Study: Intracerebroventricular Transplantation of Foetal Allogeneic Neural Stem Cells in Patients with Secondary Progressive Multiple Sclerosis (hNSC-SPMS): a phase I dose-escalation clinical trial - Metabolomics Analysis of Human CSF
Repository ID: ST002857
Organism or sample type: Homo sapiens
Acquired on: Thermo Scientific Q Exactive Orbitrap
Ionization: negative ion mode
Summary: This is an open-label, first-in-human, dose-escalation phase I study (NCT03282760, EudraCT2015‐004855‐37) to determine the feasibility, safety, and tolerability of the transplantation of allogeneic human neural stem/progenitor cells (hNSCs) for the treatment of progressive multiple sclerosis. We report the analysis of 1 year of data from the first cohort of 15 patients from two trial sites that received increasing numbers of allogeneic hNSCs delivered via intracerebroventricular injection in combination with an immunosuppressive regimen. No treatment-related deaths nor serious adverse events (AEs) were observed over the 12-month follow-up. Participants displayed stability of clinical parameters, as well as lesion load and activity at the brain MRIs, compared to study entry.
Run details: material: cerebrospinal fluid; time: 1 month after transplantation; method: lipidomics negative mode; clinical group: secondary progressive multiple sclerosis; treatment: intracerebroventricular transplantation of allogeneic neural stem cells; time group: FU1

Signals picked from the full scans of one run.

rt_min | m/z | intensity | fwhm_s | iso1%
1.19 | 184.1168 | 1.1e4 | 4 | -
1.19 | 258.8684 | 9.9e3 | 3 | -
1.20 | 135.0553 | 3.2e4 | 59 | -
1.20 | 301.0057 | 2.7e4 | 17 | -
1.20 | 267.1716 | 2.6e4 | 7 | -
1.20 | 179.0929 | 2.2e4 | 10 | -
1.20 | 226.1197 | 1.9e4 | 10 | -
1.20 | 225.1598 | 1.6e4 | 11 | -
1.20 | 214.0984 | 1.6e4 | 4 | -
1.20 | 259.1202 | 1.5e4 | 9 | -
1.20 | 138.0661 | 1.2e4 | 3 | -
1.20 | 231.1135 | 1.2e4 | 2 | -
1.20 | 283.1920 | 1.1e4 | 4 | -
1.20 | 291.0075 | 9.9e3 | 5 | -
1.20 | 147.0666 | 9.4e3 | 4 | -
1.20 | 197.0927 | 3.6e4 | 58 | -
1.20 | 250.8668 | 1.8e4 | 8 | -
1.20 | 270.2523 | 1.3e4 | 6 | -
1.20 | 173.0923 | 1.2e4 | 8 | -
1.20 | 296.1616 | 1.1e4 | 2 | -
1.21 | 135.0440 | 1.4e4 | 47 | -
1.21 | 134.8934 | 1.1e4 | 4 | -
1.21 | 596.1009 | 1.1e4 | 2 | -
1.22 | 282.9948 | 1.6e4 | 8 | -
1.22 | 237.0435 | 1.2e4 | 4 | -
1.22 | 150.0743 | 9.2e3 | 4 | -
1.22 | 186.0664 | 8.0e3 | 6 | -
1.22 | 242.2207 | 2.5e4 | 61 | -
1.22 | 257.1755 | 1.7e4 | 9 | -
1.22 | 149.0598 | 1.3e4 | 16 | -
1.22 | 218.1291 | 1.1e4 | 6 | -
1.22 | 671.0994 | 1.0e4 | 5 | -
1.22 | 167.1179 | 9.8e3 | 6 | -
1.23 | 249.1352 | 2.2e4 | 10 | -
1.23 | 277.1668 | 1.7e4 | 8 | -
1.23 | 224.1029 | 1.2e4 | 3 | -
1.23 | 146.0812 | 1.1e4 | 9 | -
1.23 | 186.1574 | 1.0e4 | 3 | -
1.23 | 255.1254 | 9.9e3 | 4 | -
1.23 | 182.1009 | 9.4e3 | 3 | -
1.23 | 196.1338 | 9.1e3 | 7 | -
1.24 | 239.2008 | 1.1e4 | 3 | -
1.24 | 213.0782 | 1.1e4 | 4 | -
1.24 | 282.1464 | 8.5e3 | 3 | -
1.24 | 137.0709 | 1.0e5 | 11 | -
1.24 | 238.1445 | 1.1e4 | 5 | -
1.25 | 282.1826 | 1.1e4 | 8 | -
1.26 | 226.1440 | 2.2e4 | 17 | -
1.26 | 160.0970 | 1.3e4 | 46 | -
1.26 | 201.1030 | 1.1e4 | 7 | -
1.26 | 140.0706 | 7.4e4 | 12 | -
1.26 | 238.8918 | 1.4e4 | 6 | -
1.26 | 206.1179 | 1.0e4 | 4 | -
1.26 | 195.1381 | 1.0e4 | 2 | -
1.26 | 218.0938 | 9.6e3 | 6 | -
1.26 | 288.1819 | 8.7e3 | 3 | -
1.26 | 270.1545 | 8.6e3 | 4 | -
1.27 | 207.1134 | 6.4e4 | 69 | -
1.27 | 289.1669 | 1.8e4 | 10 | -
1.27 | 194.1177 | 1.5e4 | 19 | -
1.27 | 179.0563 | 1.3e4 | 3 | -
1.27 | 327.1929 | 1.2e4 | 11 | -
1.27 | 128.0340 | 1.1e4 | 10 | -
1.27 | 204.0778 | 8.0e3 | 6 | -
1.28 | 209.0669 | 1.5e4 | 10 | -
1.28 | 294.1825 | 1.4e4 | 9 | -
1.28 | 499.0899 | 1.3e4 | 6 | -
1.28 | 197.1173 | 1.2e4 | 4 | -
1.28 | 131.0351 | 1.1e4 | 8 | -
1.28 | 182.1177 | 1.5e4 | 12 | -
1.28 | 225.1853 | 1.5e4 | 2 | -
1.28 | 296.1617 | 1.1e4 | 3 | -
1.28 | 247.1445 | 1.1e4 | 4 | -
1.28 | 138.0742 | 1.0e4 | 8 | -
1.28 | 158.1257 | 1.0e4 | 3 | -
1.29 | 223.3797 | 6.7e4 | 5 | -
1.29 | 203.0291 | 3.3e4 | 21 | -
1.29 | 173.0816 | 1.7e4 | 18 | -
1.29 | 358.9944 | 1.2e4 | 5 | -
1.30 | 322.1774 | 1.6e4 | 11 | -
1.30 | 283.0492 | 1.4e4 | 2 | -
1.30 | 189.1240 | 1.2e4 | 6 | -
1.30 | 187.0975 | 9.9e3 | 2 | -
1.30 | 524.1350 | 9.4e3 | 3 | -
1.30 | 194.8823 | 9.2e3 | 2 | -
1.30 | 188.0922 | 9.0e3 | 3 | -
1.30 | 248.0795 | 4.6e4 | 20 | -
1.30 | 239.8715 | 2.8e4 | 36 | -
1.30 | 191.1182 | 1.2e4 | 7 | -
1.30 | 137.0344 | 1.1e4 | 8 | -
1.31 | 311.2227 | 1.7e4 | 5 | -
1.31 | 159.0555 | 1.6e4 | 50 | -
1.31 | 351.0345 | 1.3e4 | 3 | -
1.31 | 202.9871 | 3.5e4 | 30 | -
1.31 | 253.1557 | 2.1e4 | 54 | -
1.31 | 299.0510 | 1.7e4 | 7 | -
1.31 | 381.9504 | 1.7e4 | 3 | -
1.31 | 142.0863 | 1.5e4 | 56 | -
1.31 | 422.8571 | 1.3e4 | 5 | -
1.32 | 202.0290 | 4.3e4 | 8 | -
1.32 | 139.0866 | 3.9e4 | 91 | -
1.32 | 497.1675 | 3.3e4 | 21 | -
1.32 | 203.9043 | 2.5e4 | 17 | -
1.32 | 168.0658 | 2.5e4 | 59 | -
1.32 | 214.1890 | 1.8e4 | 8 | -
1.32 | 522.0830 | 1.4e4 | 3 | -
1.32 | 142.0498 | 1.4e4 | 9 | -
1.32 | 200.0926 | 1.2e4 | 4 | -
1.32 | 145.0509 | 1.2e4 | 7 | -
1.33 | 181.0976 | 7.8e4 | 118 | -
1.33 | 241.1194 | 2.0e4 | 13 | -
1.33 | 306.1822 | 1.7e4 | 3 | -
1.33 | 313.1777 | 1.6e4 | 9 | -
1.33 | 191.1282 | 1.6e4 | 9 | -
1.33 | 201.1245 | 1.5e4 | 3 | -
1.33 | 231.1340 | 1.4e4 | 10 | -
1.33 | 155.0703 | 1.1e4 | 3 | -
1.33 | 172.1415 | 9.2e3 | 4 | -
1.33 | 141.0909 | 9.0e3 | 1 | -
1.33 | 150.0742 | 8.9e3 | 3 | -
1.33 | 136.0393 | 8.8e3 | 2 | -
1.33 | 140.0705 | 8.4e4 | 3 | 8
1.33 | 146.9649 | 6.6e4 | 22 | -
1.33 | 165.1024 | 2.6e4 | 56 | -
1.33 | 228.1237 | 2.1e4 | 16 | -
1.33 | 280.1666 | 2.1e4 | 10 | -
1.33 | 233.1292 | 2.1e4 | 12 | -
1.33 | 198.1239 | 1.9e4 | 11 | -
1.33 | 272.1504 | 1.3e4 | 3 | -
1.33 | 154.0610 | 1.0e4 | 6 | -
1.34 | 132.0443 | 1.9e4 | 60 | -
1.34 | 199.1083 | 1.9e4 | 19 | -
1.34 | 134.8934 | 1.5e4 | 6 | -
1.34 | 179.0563 | 1.2e4 | 4 | -
1.34 | 192.9797 | 8.7e3 | 3 | -
1.35 | 239.4465 | 8.7e4 | 6 | -
1.35 | 447.1344 | 4.9e4 | 4 | -
1.35 | 238.6771 | 3.0e4 | 6 | -
1.35 | 254.1509 | 1.8e4 | 2 | -
1.35 | 165.0853 | 1.1e4 | 4 | -
1.35 | 166.9742 | 1.1e4 | 4 | -
1.35 | 236.1043 | 1.8e4 | 4 | -
1.35 | 281.1872 | 1.7e4 | 15 | -
1.35 | 223.8391 | 1.5e4 | 5 | -
1.35 | 180.0655 | 1.1e4 | 5 | -
1.36 | 223.1329 | 5.2e4 | 6 | -
1.36 | 161.0446 | 4.8e4 | 4 | -
1.36 | 177.0662 | 2.3e4 | 8 | -
1.36 | 135.0440 | 1.6e4 | 11 | -
1.36 | 145.0858 | 8.5e3 | 4 | -
1.37 | 149.0710 | 8.5e4 | 40 | -
1.37 | 257.1510 | 1.9e4 | 4 | -
1.37 | 169.0608 | 1.9e4 | 3 | -
1.37 | 281.1511 | 1.7e4 | 14 | -
1.37 | 195.9049 | 1.5e4 | 12 | -
1.37 | 195.0773 | 1.4e4 | 15 | -
1.37 | 130.0861 | 1.1e4 | 8 | -
1.37 | 164.0900 | 1.0e4 | 7 | -
1.37 | 226.9868 | 6.2e4 | 7 | -
1.37 | 202.1078 | 1.9e4 | 21 | -
1.37 | 746.1375 | 1.7e4 | 17 | -
1.37 | 178.0611 | 1.3e4 | 7 | -
1.37 | 154.9462 | 1.3e4 | 4 | -
1.37 | 182.1009 | 1.2e4 | 6 | -
1.37 | 199.0976 | 1.2e4 | 6 | -
1.37 | 462.1396 | 9.6e3 | 4 | -
1.37 | 138.0913 | 8.0e3 | 4 | -
1.38 | 319.0338 | 1.1e5 | 6 | -
1.38 | 255.0549 | 2.6e4 | 10 | -
1.38 | 191.1007 | 1.1e4 | 4 | -
1.39 | 281.2490 | 2.8e4 | 25 | -
1.39 | 216.1236 | 2.4e4 | 58 | -
1.39 | 225.1599 | 2.0e4 | 2 | -
1.39 | 363.0430 | 1.7e4 | 5 | -
1.39 | 320.0332 | 1.6e4 | 5 | -
1.39 | 130.0650 | 9.4e3 | 6 | -
1.39 | 139.0753 | 9.1e3 | 4 | -
1.39 | 158.9744 | 9.6e4 | 17 | -
1.39 | 140.0705 | 7.0e4 | 3 | -
1.39 | 185.1176 | 4.9e4 | 114 | -
1.39 | 377.0582 | 4.3e4 | 5 | -
1.39 | 284.1619 | 2.4e4 | 22 | -
1.39 | 201.9408 | 1.3e4 | 6 | -
1.39 | 278.1512 | 1.3e4 | 3 | -
1.39 | 173.0923 | 1.0e4 | 5 | -
1.40 | 211.1333 | 2.5e4 | 19 | -
1.40 | 249.1350 | 1.9e4 | 4 | -
1.40 | 267.1357 | 1.6e4 | 2 | -
1.40 | 192.9807 | 1.5e4 | 3 | -
1.41 | 159.8928 | 5.9e4 | 18 | -
1.41 | 264.1715 | 1.8e4 | 5 | -
1.41 | 311.2227 | 1.6e4 | 4 | -
1.41 | 226.1201 | 1.3e4 | 3 | -
1.41 | 231.1339 | 1.3e4 | 2 | -
1.41 | 301.0410 | 1.3e4 | 2 | -
1.41 | 156.1020 | 1.2e4 | 4 | -
1.41 | 197.1291 | 4.2e4 | 66 | -
1.41 | 162.0187 | 1.2e4 | 12 | -
1.42 | 239.1401 | 2.8e4 | 49 | -
1.42 | 201.0615 | 2.5e4 | 7 | -
1.42 | 238.8918 | 2.0e4 | 2 | -
1.42 | 308.1618 | 1.9e4 | 6 | -
1.42 | 353.0139 | 1.5e4 | 4 | -
1.42 | 341.2084 | 1.3e4 | 3 | -
1.42 | 159.1016 | 1.2e4 | 12 | -
1.42 | 157.0507 | 1.2e4 | 4 | -
1.43 | 189.1240 | 1.2e4 | 3 | -
1.43 | 178.0866 | 9.4e3 | 7 | -
1.43 | 136.0393 | 9.3e3 | 5 | -
1.44 | 459.2030 | 1.2e5 | 3 | 27
1.44 | 286.0648 | 5.8e4 | 4 | -
1.44 | 287.0621 | 4.0e4 | 4 | -
1.44 | 381.0713 | 3.6e4 | 7 | -
1.44 | 173.0712 | 2.7e4 | 62 | -
1.45 | 137.0708 | 1.1e5 | 7 | -
1.45 | 583.2563 | 1.0e5 | 6 | 44
1.45 | 150.0663 | 8.2e4 | 10 | -
1.45 | 195.1134 | 7.3e4 | 116 | -
1.45 | 248.1406 | 6.2e4 | 87 | -
1.45 | 198.1129 | 5.0e4 | 7 | -
1.45 | 221.1292 | 5.0e4 | 121 | -
1.45 | 210.1242 | 4.1e4 | 15 | -
1.45 | 154.0974 | 3.4e4 | 3 | -
1.45 | 180.1021 | 3.4e4 | 22 | -
1.45 | 183.0767 | 2.5e4 | 19 | -
1.45 | 185.0925 | 2.4e4 | 25 | -
1.45 | 380.9486 | 2.1e4 | 5 | -
1.45 | 191.1075 | 1.5e4 | 8 | -
1.46 | 321.0503 | 1.2e5 | 7 | 27
1.46 | 283.0858 | 1.0e5 | 7 | -
1.46 | 335.5757 | 8.7e4 | 7 | -
1.46 | 321.0625 | 7.5e4 | 7 | -
1.46 | 242.0385 | 5.7e4 | 7 | -
1.46 | 196.0973 | 2.3e4 | 3 | -
1.46 | 671.0995 | 2.0e4 | 5 | -
1.47 | 238.6759 | 9.3e4 | 3 | -
1.47 | 261.0418 | 8.2e4 | 5 | -
1.47 | 206.9962 | 8.2e4 | 7 | -
1.47 | 221.0487 | 6.8e4 | 6 | -
1.47 | 243.0355 | 6.7e4 | 7 | -
1.47 | 215.0093 | 4.7e4 | 77 | -
1.47 | 155.0816 | 3.7e4 | 82 | -
1.47 | 402.9468 | 3.5e4 | 3 | -
1.47 | 203.0289 | 3.4e4 | 2 | -
1.47 | 430.6937 | 2.8e4 | 7 | -
1.47 | 158.0813 | 2.6e4 | 14 | -
1.47 | 168.0019 | 2.5e4 | 7 | -
1.47 | 154.0498 | 2.1e4 | 7 | -
1.47 | 183.1022 | 2.0e4 | 7 | -
1.47 | 384.9497 | 5.5e4 | 4 | -
1.47 | 381.9503 | 3.9e4 | 4 | -
1.47 | 395.2438 | 2.9e4 | 3 | -
1.47 | 378.9517 | 2.7e4 | 4 | -
1.47 | 192.9807 | 2.2e4 | 6 | -
1.47 | 188.0096 | 2.1e4 | 35 | -
1.48 | 185.1541 | 8.5e4 | 135 | -
1.48 | 343.0372 | 2.8e4 | 53 | -
1.48 | 283.0490 | 2.5e4 | 4 | -
1.48 | 144.0655 | 2.2e4 | 90 | -
1.48 | 134.0348 | 1.0e4 | 12 | -
1.49 | 397.9451 | 5.3e4 | 5 | -
1.49 | 307.0349 | 3.4e4 | 4 | -
1.49 | 150.0115 | 3.1e4 | 8 | -
1.49 | 202.9029 | 3.0e4 | 5 | -
1.49 | 172.9933 | 2.3e4 | 54 | -
1.49 | 478.2530 | 1.8e4 | 13 | -
1.49 | 214.1444 | 2.6e4 | 5 | -
1.49 | 216.1137 | 2.4e4 | 6 | -
1.49 | 149.0598 | 1.5e4 | 14 | -
1.50 | 163.0867 | 7.4e4 | 57 | -
1.50 | 255.1349 | 4.7e4 | 55 | -
1.50 | 300.0440 | 3.2e4 | 12 | -
1.50 | 205.0976 | 2.7e4 | 31 | -
1.50 | 189.1023 | 2.6e4 | 5 | -
1.50 | 382.9493 | 2.6e4 | 7 | -
1.50 | 196.0973 | 2.3e4 | 13 | -
1.50 | 180.8585 | 2.1e4 | 3 | -
1.50 | 193.1086 | 1.8e4 | 7 | -
1.50 | 200.1286 | 1.5e4 | 28 | -
1.50 | 130.0861 | 1.0e4 | 5 | -
1.51 | 238.6710 | 1.0e5 | 2 | -
1.51 | 171.1382 | 8.4e4 | 3 | -
1.51 | 223.6761 | 5.0e4 | 4 | -
1.51 | 188.1287 | 3.0e4 | 91 | -
1.51 | 208.1085 | 3.0e4 | 36 | -
1.51 | 201.0614 | 2.9e4 | 43 | -
1.51 | 157.0347 | 2.8e4 | 63 | -
1.51 | 232.1092 | 2.7e4 | 4 | -
1.51 | 145.0759 | 2.2e4 | 6 | -
1.51 | 396.9441 | 2.2e4 | 4 | -
1.51 | 191.0932 | 1.6e4 | 29 | -
1.51 | 126.0548 | 1.3e4 | 2 | -
1.51 | 194.9051 | 6.9e4 | 63 | -
1.51 | 161.0447 | 5.1e4 | 38 | -
1.51 | 235.9737 | 2.9e4 | 4 | -
1.51 | 174.0010 | 1.9e4 | 5 | -
1.51 | 156.0656 | 1.8e4 | 30 | -
1.51 | 311.2227 | 1.7e4 | 6 | -
1.51 | 136.0504 | 1.3e4 | 28 | -
1.52 | 150.0662 | 1.1e5 | 4 | -
1.52 | 148.0757 | 5.9e4 | 30 | -
1.52 | 177.1025 | 3.8e4 | 23 | -
1.52 | 246.1250 | 3.6e4 | 3 | -
1.52 | 175.0869 | 3.3e4 | 21 | -
1.52 | 173.0710 | 3.1e4 | 5 | -
1.52 | 203.0290 | 3.0e4 | 31 | -
1.52 | 260.1410 | 3.0e4 | 6 | -
1.52 | 194.0928 | 3.0e4 | 22 | -
1.52 | 308.1620 | 2.6e4 | 2 | -
1.52 | 210.1130 | 2.2e4 | 19 | -
1.52 | 172.1415 | 2.1e4 | 6 | -
1.52 | 189.0775 | 1.6e4 | 19 | -
1.52 | 191.1183 | 1.3e4 | 25 | -
1.52 | 142.0863 | 1.3e4 | 11 | -
1.52 | 173.0814 | 1.3e4 | 9 | -
1.52 | 143.9902 | 1.2e4 | 2 | -
1.53 | 163.0604 | 1.2e4 | 13 | -
1.53 | 302.0774 | 1.1e4 | 2 | -
1.53 | 179.0563 | 1.3e4 | 2 | -
1.54 | 168.0769 | 1.5e4 | 11 | -
1.54 | 152.9672 | 1.3e4 | 3 | -
1.54 | 429.3009 | 8.6e4 | 4 | 32
1.54 | 135.0440 | 1.6e4 | 10 | -
1.54 | 182.1178 | 1.5e4 | 30 | -
1.54 | 200.0823 | 1.3e4 | 9 | -
1.54 | 169.0609 | 1.1e4 | 12 | -
1.54 | 145.0859 | 9.2e3 | 7 | -
1.55 | 255.1964 | 3.4e4 | 55 | -
1.55 | 211.1333 | 2.8e4 | 13 | -
1.55 | 134.8934 | 1.8e4 | 31 | -
1.55 | 187.0869 | 1.7e4 | 23 | -
1.55 | 524.1352 | 1.1e4 | 3 | -
1.55 | 162.0187 | 1.1e4 | 10 | -
1.55 | 198.9051 | 1.0e4 | 4 | -
1.56 | 257.1757 | 1.6e4 | 12 | -
1.56 | 199.1084 | 1.4e4 | 8 | -
1.56 | 254.8652 | 1.2e4 | 4 | -
1.56 | 187.0970 | 1.2e4 | 9 | -
1.56 | 211.1704 | 1.0e4 | 3 | -
1.56 | 191.1282 | 9.9e3 | 8 | -
1.56 | 282.1464 | 8.9e3 | 7 | -
1.56 | 286.2030 | 6.9e3 | 2 | -
1.56 | 359.0479 | 1.1e5 | 6 | -
1.56 | 194.1179 | 1.8e4 | 25 | -
1.56 | 261.1357 | 1.5e4 | 26 | -
1.56 | 183.1020 | 1.5e4 | 10 | -
1.56 | 206.1293 | 1.4e4 | 26 | -
1.56 | 184.1082 | 1.3e4 | 3 | -
1.56 | 226.1196 | 1.2e4 | 7 | -
1.56 | 268.1666 | 1.2e4 | 5 | -
1.56 | 282.1826 | 1.1e4 | 6 | -
1.56 | 333.1383 | 7.5e3 | 2 | -
1.57 | 234.8718 | 2.7e4 | 16 | -
1.57 | 238.1559 | 1.5e4 | 25 | -
1.57 | 201.9039 | 1.4e4 | 7 | -
1.57 | 596.1211 | 1.3e4 | 5 | -
1.57 | 167.1179 | 1.2e4 | 5 | -
1.57 | 195.0771 | 1.1e4 | 8 | -
1.57 | 159.0554 | 1.1e4 | 16 | -
1.58 | 273.1360 | 1.3e4 | 14 | -
1.58 | 276.1716 | 8.8e3 | 6 | -
1.58 | 360.0480 | 1.9e4 | 6 | -
1.58 | 177.8593 | 1.1e4 | 10 | -
1.58 | 295.1665 | 9.7e3 | 7 | -
1.58 | 155.0704 | 9.0e3 | 5 | -
1.58 | 253.1197 | 8.9e3 | 5 | -
1.59 | 226.0066 | 4.9e4 | 14 | -
1.59 | 131.0602 | 1.3e4 | 29 | -
1.59 | 251.1514 | 1.0e4 | 3 | -
1.60 | 322.1775 | 1.5e4 | 15 | -
1.60 | 277.1669 | 8.6e3 | 2 | -
1.60 | 227.0039 | 3.8e4 | 26 | -
1.60 | 671.0999 | 1.1e4 | 7 | -
1.60 | 376.0246 | 1.0e4 | 4 | -
1.60 | 313.1775 | 1.0e4 | 5 | -
1.60 | 178.0613 | 8.9e3 | 5 | -
1.61 | 179.0562 | 1.2e4 | 5 | -
1.61 | 178.8582 | 1.0e4 | 7 | -
1.61 | 143.0814 | 9.9e3 | 4 | -
1.61 | 173.0923 | 8.6e3 | 3 | -
1.62 | 204.9399 | 1.6e4 | 26 | -
1.62 | 235.1091 | 1.1e4 | 5 | -
1.62 | 278.1880 | 1.0e4 | 3 | -
1.62 | 139.0753 | 7.9e3 | 3 | -
1.63 | 198.0766 | 1.1e4 | 14 | -
1.63 | 307.1918 | 7.3e4 | 4 | 21
1.63 | 301.1672 | 1.2e4 | 5 | -
1.63 | 243.1350 | 1.0e4 | 4 | -
1.63 | 277.1562 | 1.0e4 | 8 | -
1.63 | 237.1359 | 9.8e3 | 7 | -
1.63 | 201.9404 | 9.7e3 | 3 | -
1.63 | 431.1236 | 9.1e3 | 3 | -
1.63 | 184.1084 | 9.0e3 | 4 | -
1.64 | 174.1127 | 1.8e4 | 42 | -
1.64 | 231.1246 | 1.4e4 | 26 | -
1.64 | 169.0161 | 8.2e3 | 2 | -
1.65 | 209.0928 | 2.1e4 | 39 | -
1.65 | 139.0502 | 1.2e4 | 6 | -
1.65 | 252.1605 | 9.6e3 | 5 | -
1.65 | 138.0742 | 7.6e3 | 4 | -
